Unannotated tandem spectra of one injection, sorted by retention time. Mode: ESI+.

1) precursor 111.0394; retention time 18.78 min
88.005 (10000) 97.010 (1971) 78.999 (1532)

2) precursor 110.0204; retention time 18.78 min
87.004 (10000) 77.999 (5679) 69.045 (931) 110.020 (474) 72.938 (433) 93.045 (417)

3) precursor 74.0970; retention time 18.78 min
74.097 (10000) 56.050 (4275) 57.034 (1691) 57.045 (880)

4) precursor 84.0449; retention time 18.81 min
84.045 (10000) 56.050 (5652) 67.055 (387) 55.055 (300) 57.053 (255)

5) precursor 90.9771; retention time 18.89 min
73.085 (10000) 65.039 (1356) 71.069 (984)

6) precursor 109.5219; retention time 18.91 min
87.004 (10000) 77.999 (5098) 69.045 (1383) 98.014 (682) 82.066 (583) 89.009 (455) 74.998 (441) 72.938 (421)

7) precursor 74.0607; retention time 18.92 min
74.061 (10000) 56.050 (6779) 57.034 (2787) 57.045 (1326)

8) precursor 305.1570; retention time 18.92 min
305.156 (10000) 164.920 (1466) 114.063 (887) 113.059 (774) 70.944 (458) 64.978 (297) 62.982 (217) 296.810 (194) 100.856 (194) 201.782 (192)
292.110 (188) 216.130 (181) 97.082 (176) 60.925 (173) 215.127 (173)

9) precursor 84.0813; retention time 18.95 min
84.081 (10000) 56.050 (2573) 55.055 (161) 67.055 (154) 57.053 (154)

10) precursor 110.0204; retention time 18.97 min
87.004 (10000) 77.999 (5449) 69.045 (1680) 96.009 (447)

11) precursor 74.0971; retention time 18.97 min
74.097 (10000) 56.050 (4429) 57.034 (1750) 57.045 (812)

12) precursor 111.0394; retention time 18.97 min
88.005 (10000) 97.010 (1853) 78.999 (1504)

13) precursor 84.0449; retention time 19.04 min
84.045 (10000) 56.050 (5544) 67.055 (408) 55.055 (331)

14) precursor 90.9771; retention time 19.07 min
73.085 (10000) 65.039 (1185) 71.069 (992)

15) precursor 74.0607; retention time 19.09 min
74.061 (10000) 56.050 (6910) 57.034 (2959) 57.045 (1396)

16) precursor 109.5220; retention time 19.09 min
87.004 (10000) 77.999 (5835) 69.045 (1429) 98.014 (735) 74.998 (560) 82.066 (540) 72.937 (521) 96.010 (432)

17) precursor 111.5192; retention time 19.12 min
88.005 (10000) 89.002 (5874) 97.010 (2118) 78.999 (1772) 98.008 (1329) 79.997 (1121) 95.024 (825)

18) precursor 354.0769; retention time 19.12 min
354.076 (10000) 132.987 (9375) 244.079 (3750) 104.992 (2345) 336.066 (2129) 62.982 (1661) 216.024 (1586) 146.019 (1229) 104.008 (909) 226.068 (895)
69.882 (817) 64.978 (514) 172.034 (398)

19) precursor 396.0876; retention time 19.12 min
336.065 (10000) 396.087 (5034) 216.024 (3870) 104.992 (3484) 62.982 (1915) 104.009 (1179) 132.987 (1045) 144.039 (954) 172.034 (917) 268.078 (502)
286.089 (485)

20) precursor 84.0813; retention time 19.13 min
84.081 (10000) 56.050 (2751) 67.055 (230) 55.055 (205) 57.053 (126)

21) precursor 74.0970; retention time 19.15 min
74.097 (10000) 56.050 (3979) 57.034 (1744) 57.045 (862)

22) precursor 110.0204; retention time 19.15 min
87.004 (10000) 77.999 (5503) 69.045 (1011) 110.020 (618) 96.010 (460)

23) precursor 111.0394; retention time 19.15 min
88.005 (10000) 97.010 (2046) 78.999 (1672)

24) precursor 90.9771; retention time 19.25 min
73.085 (10000) 65.039 (1011) 71.069 (950)

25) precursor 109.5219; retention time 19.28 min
87.004 (10000) 77.999 (5293) 69.045 (1299) 98.014 (662) 82.066 (491) 72.937 (467) 96.010 (406) 89.009 (403)

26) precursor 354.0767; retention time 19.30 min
354.076 (10000) 132.987 (9097) 244.078 (3562) 104.993 (2264) 336.066 (2163) 62.982 (1552) 216.024 (1381) 104.009 (1066) 146.019 (983) 226.068 (675)
69.899 (450) 172.035 (443) 144.039 (390)

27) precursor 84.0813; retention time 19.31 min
84.081 (10000) 56.050 (2249) 67.055 (217) 55.055 (153) 57.054 (122)

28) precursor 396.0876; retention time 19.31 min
336.066 (10000) 396.087 (5518) 104.993 (4199) 216.024 (3823) 62.982 (2136) 132.987 (1434) 104.008 (1249) 144.039 (956) 172.034 (746) 286.089 (645)
268.079 (410)

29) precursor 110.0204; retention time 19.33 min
87.004 (10000) 77.999 (5332) 69.045 (1202) 110.020 (549) 96.009 (402)

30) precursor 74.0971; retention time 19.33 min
74.097 (10000) 56.050 (4180) 57.034 (1729) 57.045 (787)

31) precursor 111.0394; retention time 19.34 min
88.005 (10000) 97.010 (2014) 78.999 (1464)

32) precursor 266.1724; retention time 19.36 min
266.172 (10000) 86.060 (400) 125.979 (330) 56.010 (287)

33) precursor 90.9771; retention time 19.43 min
73.085 (10000) 65.039 (1414) 71.069 (1126)

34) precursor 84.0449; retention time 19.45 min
84.045 (10000) 56.050 (5722) 67.055 (525) 57.053 (407) 55.055 (380)

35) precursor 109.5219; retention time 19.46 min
87.004 (10000) 77.999 (4734) 69.045 (1553) 98.014 (692) 96.010 (563) 65.993 (482) 82.066 (453)

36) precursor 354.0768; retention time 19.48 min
354.076 (10000) 132.987 (9204) 244.078 (3254) 336.065 (2151) 104.992 (2124) 62.982 (1484) 216.024 (1381) 146.019 (1262) 226.069 (851) 104.008 (812)
172.034 (632) 144.040 (504) 64.978 (424)

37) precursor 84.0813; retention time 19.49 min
84.081 (10000) 56.050 (2776) 67.055 (206) 57.054 (195) 55.055 (189)

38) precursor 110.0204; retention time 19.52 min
87.004 (10000) 77.999 (4846) 69.045 (1333) 96.009 (493) 110.020 (486)

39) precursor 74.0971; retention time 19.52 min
74.097 (10000) 56.050 (4316) 57.034 (1787) 57.045 (820)

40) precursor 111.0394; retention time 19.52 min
88.005 (10000) 97.010 (1899) 78.999 (1277)

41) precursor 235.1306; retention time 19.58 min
235.130 (10000) 170.926 (2290) 211.951 (1626) 64.978 (740) 193.942 (621) 188.937 (613) 57.071 (601) 81.070 (565) 93.070 (452) 217.101 (409)
166.917 (378) 53.063 (361) 76.025 (323)

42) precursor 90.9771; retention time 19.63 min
73.085 (10000) 65.039 (1315)

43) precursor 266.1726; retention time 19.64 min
266.172 (10000) 134.033 (424) 185.910 (354) 194.159 (349) 261.171 (346) 68.074 (273)

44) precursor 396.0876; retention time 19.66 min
336.066 (10000) 396.087 (4910) 104.993 (4326) 216.024 (3862) 62.982 (1981) 132.987 (1487) 104.009 (1390) 144.040 (938) 172.034 (848) 268.078 (484)
286.090 (443) 256.017 (425)

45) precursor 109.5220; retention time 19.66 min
87.004 (10000) 77.999 (5298) 69.045 (1470) 98.014 (586) 82.065 (525) 74.998 (519) 72.938 (422) 89.009 (422)

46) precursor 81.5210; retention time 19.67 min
54.035 (10000) 79.055 (7170) 53.039 (1443) 67.042 (1198)

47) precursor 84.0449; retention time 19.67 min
84.045 (10000) 56.050 (5736) 67.055 (556) 55.055 (411) 57.054 (318)

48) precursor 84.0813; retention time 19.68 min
84.081 (10000) 56.050 (2546) 55.055 (156) 67.055 (149) 57.054 (147)

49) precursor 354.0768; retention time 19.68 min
354.076 (10000) 132.987 (9336) 244.079 (3726) 336.066 (2751) 104.992 (2561) 62.982 (1448) 216.024 (1399) 104.008 (1111) 146.019 (1038) 226.068 (1008)
172.034 (656) 64.978 (465)

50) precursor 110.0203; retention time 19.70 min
87.004 (10000) 77.999 (5664) 69.045 (1487) 110.020 (568) 96.010 (454)

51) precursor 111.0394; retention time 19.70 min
88.005 (10000) 97.010 (1947) 78.999 (1434)

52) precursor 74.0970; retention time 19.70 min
74.097 (10000) 56.050 (4253) 57.034 (1803) 57.045 (826)

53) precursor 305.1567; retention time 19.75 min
305.155 (10000) 113.060 (1179) 164.919 (986) 114.063 (680) 64.978 (674) 71.006 (266) 62.982 (196) 286.290 (190) 71.010 (182) 108.937 (159)

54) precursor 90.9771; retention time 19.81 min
73.085 (10000) 65.039 (996)

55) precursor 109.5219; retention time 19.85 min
87.004 (10000) 77.999 (5625) 69.045 (1605) 82.066 (657) 74.998 (615) 89.008 (600) 98.014 (552) 72.937 (467) 68.050 (460)

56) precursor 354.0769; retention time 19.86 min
354.076 (10000) 132.987 (9282) 244.078 (3335) 336.066 (2469) 104.992 (2056) 62.982 (1564) 216.024 (1351) 146.019 (1104) 104.008 (1079) 226.068 (857)
172.035 (593)

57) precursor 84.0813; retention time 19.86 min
84.081 (10000) 56.050 (2610) 55.055 (173) 67.055 (168) 57.053 (124)

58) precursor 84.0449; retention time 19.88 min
84.045 (10000) 56.050 (5649) 67.055 (589) 55.055 (405) 57.053 (254)

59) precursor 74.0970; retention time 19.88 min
74.097 (10000) 56.050 (4321) 57.034 (1718) 57.045 (812)

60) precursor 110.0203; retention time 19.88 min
87.004 (10000) 77.999 (4939) 69.045 (1481) 110.020 (518) 72.938 (459) 96.010 (414)

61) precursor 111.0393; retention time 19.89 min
88.005 (10000) 97.010 (2004) 78.999 (1782)

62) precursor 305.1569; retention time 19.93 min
305.156 (10000) 164.920 (914) 113.059 (672) 64.978 (303) 114.063 (260) 76.926 (145) 144.835 (143)

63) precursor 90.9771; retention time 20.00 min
73.085 (10000) 65.039 (1315) 71.069 (463)

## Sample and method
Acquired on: Q Exactive Plus
Run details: method: C8 reverse phase, positive mode ddMS2, Q Exactive Plus; run type: blank
Dataset: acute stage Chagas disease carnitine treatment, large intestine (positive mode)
